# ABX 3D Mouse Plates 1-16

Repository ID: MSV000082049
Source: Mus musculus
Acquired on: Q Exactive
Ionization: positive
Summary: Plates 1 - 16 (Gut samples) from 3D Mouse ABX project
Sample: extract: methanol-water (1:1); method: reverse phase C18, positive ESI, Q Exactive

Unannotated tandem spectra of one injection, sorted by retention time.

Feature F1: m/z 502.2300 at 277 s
    (86.0966;4)
    (407.1680;5)
    (423.1649;5)
    (425.1769;26)
    (443.1889;100)
    (444.1915;10)
    (461.1998;15)
    (479.2114;5)

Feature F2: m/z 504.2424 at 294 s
    (405.1511;3)
    (407.1672;25)
    (409.1838;45)
    (410.1870;4)
    (425.1799;11)
    (427.1939;100)
    (428.1978;14)
    (440.3137;9)
    (443.1901;7)
    (445.2042;55)
    (446.2087;8)
    (463.2141;16)

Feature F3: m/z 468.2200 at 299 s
    (111.1011;6)
    (119.0785;6)
    (157.1800;6)
    (176.9857;12)
    (205.0175;11)
    (264.1082;7)
    (331.2490;7)
    (391.1582;11)
    (407.1677;35)
    (407.9753;6)
    (409.1839;100)
    (410.1849;13)
    (425.1794;7)
    (427.1942;72)
    (445.2057;33)
    (447.1868;31)
    (448.1900;9)

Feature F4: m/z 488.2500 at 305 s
    (86.0968;14)
    (149.9415;8)
    (173.2079;7)
    (407.1684;10)
    (409.1825;31)
    (410.1905;9)
    (411.1982;100)
    (429.2092;68)
    (437.9656;8)
    (447.2179;27)

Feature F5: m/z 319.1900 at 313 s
    (54.9959;4)
    (71.8789;5)
    (142.8275;6)
    (143.0253;6)
    (244.8606;11)
    (272.8557;25)
    (292.1727;7)
    (309.8561;7)
    (319.1888;100)

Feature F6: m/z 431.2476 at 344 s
    (112.9997;7)
    (199.9379;7)
    (203.8287;7)
    (249.2213;7)
    (328.7079;7)
    (395.2252;14)
    (413.2368;77)
    (414.2423;10)
    (431.2477;100)

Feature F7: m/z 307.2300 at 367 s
    (67.0545;4)
    (71.0859;6)
    (76.0220;4)
    (81.0701;7)
    (93.0700;6)
    (95.0493;4)
    (95.0855;16)
    (97.1015;3)
    (99.0806;5)
    (109.0652;26)
    (145.1016;5)
    (165.1279;100)
    (193.0279;4)
    (202.9039;4)
    (271.2054;4)
    (289.2174;20)
    (307.2263;86)

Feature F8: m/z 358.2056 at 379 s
    (90.0550;3)
    (268.2275;4)
    (317.1786;41)
    (335.1896;100)
    (336.1926;9)
    (353.2013;24)
    (358.2067;5)

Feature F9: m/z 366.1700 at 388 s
    (110.0121;7)
    (138.0556;8)
    (225.8985;7)
    (227.8310;7)
    (245.0463;7)
    (283.1563;7)
    (309.0275;6)
    (325.1467;7)
    (343.1569;100)

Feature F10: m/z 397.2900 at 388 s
    (147.0572;8)
    (175.1460;9)
    (200.0504;7)
    (357.1526;11)
    (379.3138;12)
    (397.2928;100)

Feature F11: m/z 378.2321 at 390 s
    (105.8715;4)
    (241.1118;5)
    (319.1946;43)
    (337.2055;100)
    (338.2099;8)
    (355.2150;52)
    (356.2185;4)
    (378.2307;6)

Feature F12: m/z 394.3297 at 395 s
    (154.8510;3)
    (290.8878;3)
    (335.1667;10)
    (394.3295;100)
